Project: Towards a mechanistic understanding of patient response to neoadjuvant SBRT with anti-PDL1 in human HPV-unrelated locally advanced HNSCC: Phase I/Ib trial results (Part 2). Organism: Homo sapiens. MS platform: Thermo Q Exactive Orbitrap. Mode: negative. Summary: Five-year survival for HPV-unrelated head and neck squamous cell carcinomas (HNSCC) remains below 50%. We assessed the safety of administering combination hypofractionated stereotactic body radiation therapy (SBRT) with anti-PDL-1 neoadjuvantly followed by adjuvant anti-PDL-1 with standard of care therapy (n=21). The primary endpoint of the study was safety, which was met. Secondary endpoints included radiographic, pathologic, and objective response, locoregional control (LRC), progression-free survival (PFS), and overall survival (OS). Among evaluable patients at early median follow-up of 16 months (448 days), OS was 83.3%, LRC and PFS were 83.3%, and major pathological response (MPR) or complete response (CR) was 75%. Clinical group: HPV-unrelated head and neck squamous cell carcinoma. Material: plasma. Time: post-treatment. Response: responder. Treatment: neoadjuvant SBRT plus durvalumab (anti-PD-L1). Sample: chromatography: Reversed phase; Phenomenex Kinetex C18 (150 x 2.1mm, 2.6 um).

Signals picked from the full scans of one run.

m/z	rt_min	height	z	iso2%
422.949	0.80	3.7e4	-	-
254.926	0.80	3.6e4	-	-
528.876	0.80	3.6e4	-	-
316.901	0.80	3.6e4	-	-
490.936	0.80	3.2e4	-	-
542.892	0.80	2.9e4	-	-
278.924	0.80	2.9e4	-	-
358.912	0.80	2.7e4	-	-
318.944	0.80	2.4e4	-	-
530.891	0.80	2.4e4	-	-
210.936	0.80	2.1e4	-	-
384.915	0.80	2.1e4	-	-
307.077	0.80	2.0e4	-	-
412.884	0.80	1.9e4	-	-
460.927	0.80	1.8e4	-	-
146.045	0.80	1.8e4	-	-
582.884	0.80	1.6e4	-	-
426.899	0.80	1.6e4	-	-
612.895	0.80	1.6e4	-	-
93.990	0.80	1.6e4	-	-
528.914	0.80	1.3e4	-	-
128.979	0.80	8.0e4	-	-
278.906	0.80	1.4e4	-	-
272.958	0.82	1.7e5	-	-
324.914	0.82	1.6e5	-	-
296.919	0.82	1.5e5	-	-
326.930	0.82	1.5e5	-	-
340.946	0.82	1.4e5	-	-
230.947	0.82	1.3e5	-	-
208.920	0.82	1.1e5	-	-
392.902	0.82	8.0e4	-	-
338.930	0.82	7.2e4	-	-
362.891	0.82	6.7e4	-	-
364.906	0.82	6.7e4	-	-
248.913	0.82	6.2e4	-	-
92.927	0.82	6.1e4	-	-
234.923	0.82	6.1e4	-	-
432.894	0.82	4.8e4	-	-
230.986	0.82	4.6e4	-	-
342.963	0.82	4.3e4	-	-
446.911	0.82	4.3e4	-	-
430.878	0.82	4.1e4	-	-
406.917	0.82	4.0e4	-	-
94.924	0.82	3.9e4	-	-
160.935	0.82	3.8e4	-	-
402.883	0.82	3.8e4	-	-
272.901	0.82	3.6e4	-	-
314.885	0.82	3.6e4	-	-
378.922	0.82	3.4e4	-	-
290.924	0.82	3.0e4	-	-
247.056	0.82	2.9e4	-	-
274.917	0.82	2.9e4	-	-
474.904	0.82	2.9e4	-	-
514.898	0.82	2.5e4	-	-
186.938	0.82	2.4e4	-	-
498.866	0.82	2.4e4	-	-
248.940	0.82	2.2e4	-	-
312.893	0.82	2.1e4	-	-
382.873	0.82	2.1e4	-	-
226.931	0.82	2.0e4	-	-
470.871	0.82	1.9e4	-	-
356.979	0.82	1.9e4	-	-
398.905	0.82	1.6e4	-	-
444.894	0.82	1.6e4	-	-
315.924	0.82	1.5e4	-	-
342.904	0.82	1.4e4	-	-
120.947	0.82	1.4e4	-	-
318.897	0.82	1.4e4	-	-
235.986	0.82	1.3e4	-	-
168.951	0.82	1.2e4	-	-
310.968	0.82	1.2e4	-	-
329.940	0.82	1.1e4	-	-
392.940	0.82	1.0e4	-	-
256.927	0.83	2.0e5	-	-
150.961	0.83	9.6e4	-	-
164.977	0.83	6.0e4	-	-
220.918	0.83	5.8e4	-	-
144.974	0.83	5.6e4	-	-
118.950	0.83	4.7e4	-	-
206.928	0.83	4.7e4	-	-
210.918	0.83	2.8e4	-	-
176.975	0.83	2.7e4	-	-
184.949	0.83	2.4e4	-	-
198.892	0.83	2.0e4	-	-
468.855	0.83	1.9e4	-	-
552.876	0.83	1.8e4	-	-
612.795	0.83	1.7e4	-	-
224.934	0.83	1.3e4	-	-
356.921	0.83	1.2e4	-	-
115.000	0.83	2.5e4	-	-
132.922	0.83	2.2e4	-	-
124.982	0.83	2.1e4	-	-
248.895	0.83	1.7e4	-	-
352.945	0.83	1.6e4	-	-
416.842	0.83	1.2e4	-	-
100.984	0.84	2.1e5	-	-
204.970	0.84	2.1e5	-	-
188.939	0.84	2.0e5	-	-
180.925	0.84	1.4e5	-	-
274.976	0.84	1.3e5	-	-
122.966	0.84	1.1e5	-	-
294.903	0.84	1.0e5	-	-
334.896	0.84	9.6e4	-	-
268.924	0.84	8.4e4	-	-
270.942	0.84	7.8e4	-	-
286.890	0.84	5.9e4	-	-
246.898	0.84	5.9e4	-	-
74.960	0.84	5.8e4	-	-
166.956	0.84	5.7e4	-	-
270.960	0.84	5.6e4	-	-
310.935	0.84	5.5e4	-	-
164.956	0.84	5.1e4	-	-
222.936	0.84	4.4e4	-	-
182.922	0.84	4.2e4	-	-
292.944	0.84	4.1e4	-	-
244.905	0.84	3.9e4	-	-
182.988	0.84	3.9e4	-	-
168.972	0.84	3.8e4	-	-
352.862	0.84	3.4e4	-	-
204.913	0.84	3.4e4	-	-
142.948	0.84	3.4e4	-	-
380.940	0.84	3.2e4	-	-
176.983	0.84	3.2e4	-	-
129.018	0.84	2.9e4	-	-
244.963	0.84	2.8e4	-	-
178.933	0.84	2.8e4	-	-
376.907	0.84	2.8e4	-	-
262.929	0.84	2.7e4	-	-
272.922	0.84	2.7e4	-	-
314.927	0.84	2.6e4	-	-
331.039	0.84	2.5e4	-	-
310.878	0.84	2.5e4	-	-
138.998	0.84	2.4e4	-	-
224.916	0.84	2.3e4	-	-
158.943	0.84	2.2e4	-	-
288.887	0.84	2.1e4	-	-
222.915	0.84	2.1e4	-	-
238.884	0.84	2.1e4	-	-
416.899	0.84	1.9e4	-	-
202.952	0.84	1.8e4	-	-
332.935	0.84	1.8e4	-	-
156.964	0.84	1.8e4	-	-
427.010	0.84	1.5e4	-	-
200.889	0.84	1.5e4	-	-
220.944	0.84	1.4e4	-	-
196.899	0.84	1.4e4	-	-
458.826	0.84	1.4e4	-	-
166.935	0.84	1.4e4	-	-
203.947	0.84	1.4e4	-	-
195.085	0.84	1.3e4	-	-
240.881	0.84	1.2e4	-	-
264.926	0.84	1.2e4	-	-
96.987	0.84	1.2e4	-	-
161.099	0.84	1.1e4	-	-
240.947	0.84	1.1e4	-	-
134.972	0.85	3.6e4	-	-
76.957	0.85	2.1e4	-	-
200.954	0.85	2.0e4	-	-
350.870	0.85	1.7e4	-	-
206.897	0.85	1.5e4	-	-
156.954	0.85	1.4e4	-	-
244.874	0.85	1.1e4	-	-
148.043	0.86	2.8e4	-	-
294.940	0.86	1.7e4	-	-
252.925	0.86	1.0e4	-	-
99.990	0.86	4.9e4	-	-
80.000	0.86	4.4e4	-	-
184.967	0.86	2.4e4	-	-
194.905	0.86	1.3e4	-	-
202.048	0.87	3.9e4	-	-
248.054	0.87	3.5e4	-	-
135.030	0.88	1.5e5	-	-
167.031	0.88	1.5e5	-	-
136.890	0.88	8.9e4	-	-
162.967	0.88	5.2e4	-	-
170.079	0.88	5.2e4	-	-
238.067	0.88	4.8e4	-	-
212.090	0.88	4.3e4	-	-
243.062	0.88	3.9e4	-	-
135.893	0.88	3.6e4	-	-
248.978	0.88	3.1e4	-	-
132.981	0.88	2.9e4	-	-
261.051	0.88	2.9e4	-	-
165.031	0.88	2.6e4	-	-
151.025	0.88	2.1e4	-	-
115.002	0.88	1.9e4	-	-
188.045	0.88	1.8e4	-	-
132.899	0.88	1.7e4	-	-
303.952	0.88	1.6e4	-	-
82.016	0.88	1.5e4	-	-
156.942	0.88	1.3e4	-	-
178.902	0.88	1.3e4	-	-
137.891	0.88	1.2e4	-	-
118.941	0.88	8.2e3	-	-
187.097	0.89	1.9e5	1	-
198.074	0.89	1.8e5	1	-
90.008	0.89	6.1e4	-	-
848.753	0.89	3.2e4	-	-
762.690	0.89	2.3e4	-	-
118.003	0.89	2.1e4	-	-
